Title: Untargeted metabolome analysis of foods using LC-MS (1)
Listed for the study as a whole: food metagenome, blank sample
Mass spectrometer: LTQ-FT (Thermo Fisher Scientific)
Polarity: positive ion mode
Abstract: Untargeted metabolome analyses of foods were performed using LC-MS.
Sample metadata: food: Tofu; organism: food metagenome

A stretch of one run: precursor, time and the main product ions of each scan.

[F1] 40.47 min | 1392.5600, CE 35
strong (>30%): 656.281 1329.201 1331.533 1337.724 1346.453 1347.575 1352.204 1354.290 1357.314 1366.685 1367.924 1370.809 1373.116 1375.985
medium (5-30%): 747.678 796.018 1214.991 1265.979 1305.289 1358.548 1362.786 1376.973

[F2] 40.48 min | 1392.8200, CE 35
strong (>30%): 1323.623 1344.076 1354.698 1359.685 1361.916 1362.822 1365.647 1371.094 1374.113
medium (5-30%): 539.429 620.553 651.418 808.654 1321.299 1335.274 1337.620 1355.765 1374.937 1375.807 1376.827
weak (<5%): 655.715 990.368

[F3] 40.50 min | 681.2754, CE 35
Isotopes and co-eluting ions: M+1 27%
strong (>30%): 647.210 665.218
medium (5-30%): 337.408 489.385 512.109 632.787 644.098 663.522 671.992
weak (<5%): 320.319 388.181 493.495 524.107 573.609 577.045 593.426 667.545

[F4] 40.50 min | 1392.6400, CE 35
strong (>30%): 1332.707 1348.470 1355.912 1358.299 1361.436 1365.497 1367.910 1370.029 1373.860
medium (5-30%): 657.285 761.092 796.250 1303.670 1324.171 1330.063 1335.861 1370.694 1375.753
weak (<5%): 486.067 720.718 1323.182 1359.889

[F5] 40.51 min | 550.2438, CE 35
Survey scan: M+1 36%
strong (>30%): 532.085
medium (5-30%): 209.110 307.034 322.171
weak (<5%): 489.360

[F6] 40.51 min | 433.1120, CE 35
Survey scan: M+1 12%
strong (>30%): 271.076
weak (<5%): 415.118

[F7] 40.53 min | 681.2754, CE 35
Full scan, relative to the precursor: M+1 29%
strong (>30%): 485.655 646.227 647.236 664.378 665.340
medium (5-30%): 302.305 319.119 320.164 337.088 338.125 436.795 486.508 535.297 632.259 633.162 644.193 645.502 650.197 663.738 671.298 672.091
weak (<5%): 379.952

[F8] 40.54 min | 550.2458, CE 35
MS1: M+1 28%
strong (>30%): 532.198
medium (5-30%): 209.118 306.972 322.241 324.705 515.015

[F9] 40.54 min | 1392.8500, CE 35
strong (>30%): 1329.966 1333.968 1337.171 1339.750 1356.603 1364.849 1368.011 1370.429 1371.347 1373.635 1376.127 1377.766 1383.823
medium (5-30%): 1289.227 1303.478 1311.565 1336.006 1354.446 1357.297 1359.149 1361.761 1362.371

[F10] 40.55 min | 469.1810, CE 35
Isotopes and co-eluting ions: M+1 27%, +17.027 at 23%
strong (>30%): 451.058
medium (5-30%): 433.022
weak (<5%): 307.212 407.099

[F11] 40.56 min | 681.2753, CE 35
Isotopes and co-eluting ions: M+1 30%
strong (>30%): 645.302 663.371
medium (5-30%): 301.210 319.211 337.050 631.145 662.731
weak (<5%): 644.642 649.358

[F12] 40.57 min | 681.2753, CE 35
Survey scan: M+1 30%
strong (>30%): 646.232 647.207 664.457 665.361
medium (5-30%): 301.175 302.282 319.156 320.207 337.110 338.161 339.182 347.225 477.307 486.518 631.460 632.171 633.149 644.333 650.207 651.393 663.757
weak (<5%): 667.620
